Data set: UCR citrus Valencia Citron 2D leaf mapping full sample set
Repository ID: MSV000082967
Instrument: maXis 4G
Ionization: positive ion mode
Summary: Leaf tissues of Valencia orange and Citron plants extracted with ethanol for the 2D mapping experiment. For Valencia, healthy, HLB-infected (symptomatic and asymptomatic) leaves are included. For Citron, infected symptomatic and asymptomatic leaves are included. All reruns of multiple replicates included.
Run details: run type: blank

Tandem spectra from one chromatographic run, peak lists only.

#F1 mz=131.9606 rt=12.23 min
109.0148:12 112.0194:7 121.9439:10 121.9660:100 123.9696:9 131.9611:16

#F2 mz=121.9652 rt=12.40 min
118.5120:2 121.9655:100

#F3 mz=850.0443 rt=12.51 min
164.9518:10 245.9432:14 259.9731:13 319.9344:12 322.0595:10 757.5035:12 807.9981:100 808.9999:24 847.1231:12 850.0379:32

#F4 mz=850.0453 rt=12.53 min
115.1106:9 228.9093:10 299.0677:8 339.9464:8 355.0688:10 371.0979:11 477.3900:8 808.0001:100 808.9747:19 850.0546:22

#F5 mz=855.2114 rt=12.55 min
167.0529:11 170.0281:9 223.0866:10 225.0397:10 308.1071:8 337.1141:9 371.1025:23 809.0034:19 852.5278:13 855.2065:100

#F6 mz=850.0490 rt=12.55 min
223.0644:8 233.8938:7 267.0018:7 285.0101:11 299.0627:18 355.0726:25 359.9345:8 675.9906:11 807.9954:100 808.9958:11

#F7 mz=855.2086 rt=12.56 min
149.0436:6 223.0626:7 355.0684:11 359.0349:7 371.1068:10 372.1047:6 503.1128:8 520.1442:7 809.0122:9 855.2058:100

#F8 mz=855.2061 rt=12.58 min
225.0428:11 299.0632:6 300.0655:10 356.0708:16 357.0709:6 360.0309:5 371.0985:11 372.0948:8 445.1202:6 855.2031:100

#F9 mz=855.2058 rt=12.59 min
223.0598:8 225.0394:8 299.0611:6 301.0613:6 355.0843:9 371.1019:9 401.9840:5 446.1241:5 809.0018:9 855.2004:100

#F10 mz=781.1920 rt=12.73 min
228.0526:6 273.9591:8 285.0121:9 357.9492:7 371.0971:6 373.1020:7 431.9566:6 693.9882:28 736.0356:6 781.1884:100

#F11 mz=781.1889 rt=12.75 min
223.0611:6 225.0459:6 297.0824:4 355.0623:4 371.0930:5 372.1016:8 373.1071:6 431.0868:4 693.9932:7 781.1877:100

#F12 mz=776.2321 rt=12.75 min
223.0601:34 225.0399:44 285.0074:54 299.0633:75 300.0608:58 355.0720:73 356.0690:55 359.0299:45 371.1047:100 693.9995:49

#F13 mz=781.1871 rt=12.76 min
299.0597:5 355.0712:5 357.0568:3 361.0213:3 371.1004:9 372.0966:5 373.1076:4 445.1277:5 447.1159:4 781.1834:100

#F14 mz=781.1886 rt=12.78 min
180.9662:7 223.0595:7 223.0793:7 299.0768:8 371.0950:8 373.0975:6 577.7857:6 693.9866:20 736.0370:8 781.1884:100

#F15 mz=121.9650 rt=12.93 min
103.9551:2 118.5158:3 121.9648:100

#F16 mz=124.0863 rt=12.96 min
115.9635:2 124.0861:100

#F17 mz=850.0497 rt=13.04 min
234.9744:9 247.9281:8 281.0467:9 481.9941:7 577.4525:8 675.9672:13 807.9955:100 808.9996:14 836.1865:8 850.0538:17

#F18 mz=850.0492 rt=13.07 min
223.0972:9 232.9208:10 245.9359:11 253.1102:8 319.9415:17 635.9975:10 808.0052:100 808.9847:10 847.0640:8 850.0534:20

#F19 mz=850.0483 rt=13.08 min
131.9638:9 244.9292:7 245.9279:11 299.9183:7 451.9554:7 543.9580:12 675.9807:11 807.9955:100 808.9927:7 850.0487:28

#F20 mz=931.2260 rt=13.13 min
283.1147:8 300.0658:8 355.0765:7 356.0731:10 371.0948:8 373.0985:11 374.1024:7 446.1168:10 929.2293:100 931.2155:67

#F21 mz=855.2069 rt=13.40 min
223.0638:15 285.0119:12 355.0695:12 356.0706:12 371.0985:24 372.1038:17 373.0966:14 445.1108:12 446.1146:12 855.2062:100

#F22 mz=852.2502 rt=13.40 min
149.0426:38 225.0424:24 281.0478:27 285.0049:29 299.0624:49 355.0725:100 356.0696:38 371.1010:85 372.1000:29 808.0024:73

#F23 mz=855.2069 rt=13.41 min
298.0873:9 299.0600:13 355.0700:22 357.0630:12 371.0989:27 372.1019:13 373.1039:16 445.1135:10 446.1154:17 855.2087:100

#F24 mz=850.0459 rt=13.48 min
151.0015:8 169.0436:10 245.9355:12 267.0069:8 315.9562:9 333.9989:8 359.0486:9 543.9521:12 807.9995:100 808.9947:12

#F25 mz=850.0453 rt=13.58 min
148.0676:8 165.9459:11 175.9868:8 245.9381:10 311.1742:12 484.2593:9 498.0094:8 675.9805:9 808.0001:100 808.9976:34

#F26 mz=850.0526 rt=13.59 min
236.9573:12 244.9203:8 329.1703:8 543.9854:9 655.9805:8 675.9169:6 808.0032:100 809.0062:21 810.0224:10 850.0550:24

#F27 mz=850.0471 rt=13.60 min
194.0189:7 227.9268:10 245.9379:7 319.9345:10 411.0168:9 563.9911:8 685.9678:8 808.0020:100 809.0023:15 850.0398:20

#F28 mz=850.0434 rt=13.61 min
175.9878:5 245.9359:14 267.0071:4 480.0034:4 541.9744:4 675.9937:9 808.0007:100 809.0041:26 810.0060:6 850.0516:15

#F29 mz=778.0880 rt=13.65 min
225.0466:14 319.9256:19 385.0440:15 429.9431:20 449.9487:15 665.5569:18 693.9949:100 694.9816:19 736.0292:20 778.0945:32

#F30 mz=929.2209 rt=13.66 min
299.0628:42 301.0639:42 355.0591:42 356.0672:37 357.0735:36 371.1072:32 372.1034:48 373.0966:39 429.0884:28 929.2230:100

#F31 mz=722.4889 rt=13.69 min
383.1386:44 439.2005:34 495.2658:97 551.3327:80 552.3337:41 607.3912:34 663.4083:33 663.4561:100 664.4628:48 685.4310:54

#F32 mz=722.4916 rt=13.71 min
327.0769:30 383.1396:27 439.2035:42 495.2661:100 551.3258:60 608.3889:26 663.4494:53 664.4577:45 685.4399:66 686.4305:34

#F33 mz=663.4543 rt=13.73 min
327.0742:17 384.1396:10 439.2027:53 495.2654:100 496.2705:22 551.3247:24 552.3271:10 607.4081:14 608.3934:20 663.4595:67

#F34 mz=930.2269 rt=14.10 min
225.0436:17 299.0627:13 301.0585:13 355.0659:16 358.0673:13 371.1014:22 372.1001:20 373.0965:26 447.1197:16 930.2239:100

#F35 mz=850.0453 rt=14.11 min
166.9553:9 245.9386:11 246.9366:12 247.9367:12 255.9207:9 319.9377:14 339.1621:9 472.9608:9 808.0071:100 808.9913:10

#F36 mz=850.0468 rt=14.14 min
158.9763:13 254.9616:12 266.9259:15 419.3132:15 451.9638:11 543.0490:12 675.9880:18 808.0045:100 809.0179:22 847.6378:12

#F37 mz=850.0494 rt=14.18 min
135.9732:12 190.1318:12 239.9700:12 245.9350:14 319.9362:11 431.9411:12 588.5673:10 675.9803:18 686.4491:10 807.9990:100

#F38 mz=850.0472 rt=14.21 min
167.9367:15 215.0127:10 230.9184:11 245.9417:12 319.9295:10 388.9871:10 457.9102:10 770.9463:11 807.9990:100 809.0152:22

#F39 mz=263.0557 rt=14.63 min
121.9640:35 123.9645:11 144.9823:47 146.9821:8 181.0031:100 183.0016:12 191.0063:13 204.0181:38 206.0148:13 263.0564:21

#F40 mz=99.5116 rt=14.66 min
76.9306:2 78.9981:3 82.9283:3 88.0055:33 89.0011:12 92.9487:5 93.9719:3 97.0089:100 98.0062:19

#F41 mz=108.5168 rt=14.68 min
95.9499:6 96.0128:6 97.0082:19 98.0109:100 100.0113:9 105.0133:6

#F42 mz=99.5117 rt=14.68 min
78.9995:5 88.0032:37 89.0030:12 97.0091:100 98.0055:33

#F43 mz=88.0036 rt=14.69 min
77.4976:100 79.4997:56 85.0050:52 88.0017:52

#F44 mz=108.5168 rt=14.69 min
75.0019:12 85.0062:10 87.0028:52 89.0023:11 94.0106:10 96.0111:11 97.0084:29 98.0123:100 98.9492:9 107.0123:12

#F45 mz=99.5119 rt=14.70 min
74.9350:4 78.0005:2 78.9983:7 79.9962:4 87.0038:5 88.0035:39 89.0005:4 97.0096:100 98.0068:16

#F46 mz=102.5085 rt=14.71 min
79.0181:65 88.0007:7 88.0234:100 90.0191:7 91.0009:24 91.1013:7 92.0016:14 97.0285:61 99.0064:8 100.9914:8

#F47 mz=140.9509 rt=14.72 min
90.9469:12 98.9759:4 112.9600:5 113.9621:5 116.9828:8 130.9638:6 131.0217:4 131.9711:10 133.9718:4 140.9510:100

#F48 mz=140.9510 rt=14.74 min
90.9459:11 98.9739:18 112.9560:5 113.9654:9 116.9868:13 125.9559:4 128.9525:6 131.9702:11 134.9987:7 140.9498:100

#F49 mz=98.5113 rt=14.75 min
86.0066:8 87.0038:100 88.0021:10 88.0237:7 90.9462:3 93.0180:2 95.0117:2 96.0085:78 97.0082:19

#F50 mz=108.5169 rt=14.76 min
77.9992:30 86.0049:15 87.0036:100 89.1237:4 95.0104:6 96.0083:69 97.0067:3 97.0272:10 98.0154:12 99.0118:3

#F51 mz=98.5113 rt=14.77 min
77.9983:16 82.9934:2 86.0043:3 87.0036:100 88.0039:11 88.0213:8 96.0081:58 96.9118:2 97.0094:23

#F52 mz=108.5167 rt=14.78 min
77.9996:10 82.9956:7 86.0054:19 87.0031:100 95.0131:11 96.0095:55 97.0279:5 98.0124:10 99.9508:5

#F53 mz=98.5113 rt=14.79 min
74.9315:2 77.9975:14 87.0033:91 88.0040:15 88.0221:16 91.8976:3 96.0080:100 96.8703:3 97.0084:16

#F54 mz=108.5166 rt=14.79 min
77.9986:10 86.0062:11 87.0033:100 89.0055:4 95.0099:12 96.0076:53 97.0340:9 98.0137:12 99.9461:5 106.0340:17

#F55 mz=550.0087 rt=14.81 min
115.9594:31 247.9321:33 362.8660:18 427.3405:17 470.9912:19 520.1578:17 526.9894:100 527.9940:40 537.5036:18 537.9965:29

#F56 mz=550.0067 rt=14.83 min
86.0950:16 115.9576:28 133.9668:22 453.6651:15 501.7180:16 518.5104:21 526.9926:100 527.4993:27 527.9821:29 535.7424:15

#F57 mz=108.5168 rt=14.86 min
77.9993:3 86.0068:9 87.0031:100 90.9485:4 95.0102:8 96.0088:36 97.0279:9 98.0157:4 99.9438:5 106.0321:13

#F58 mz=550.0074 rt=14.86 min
115.9571:31 133.9696:23 229.9106:10 329.1862:10 526.9940:100 527.4914:24 527.9906:31 528.4992:15 529.9106:10 536.9854:24

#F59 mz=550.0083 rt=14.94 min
113.9598:12 115.9593:19 133.9688:42 247.9305:13 470.9789:18 525.9965:12 526.9902:100 527.0585:10 527.4932:35 527.9810:15

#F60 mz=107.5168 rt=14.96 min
77.9988:14 82.9957:4 86.9832:4 87.0039:100 90.9476:7 95.0116:6 96.0086:32 99.9479:19 100.9414:5 105.0116:4

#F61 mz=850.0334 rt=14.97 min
236.9565:13 248.8953:10 248.9162:10 543.9543:13 563.9725:12 675.9780:23 807.8973:12 808.0023:100 809.0134:21 809.9948:9
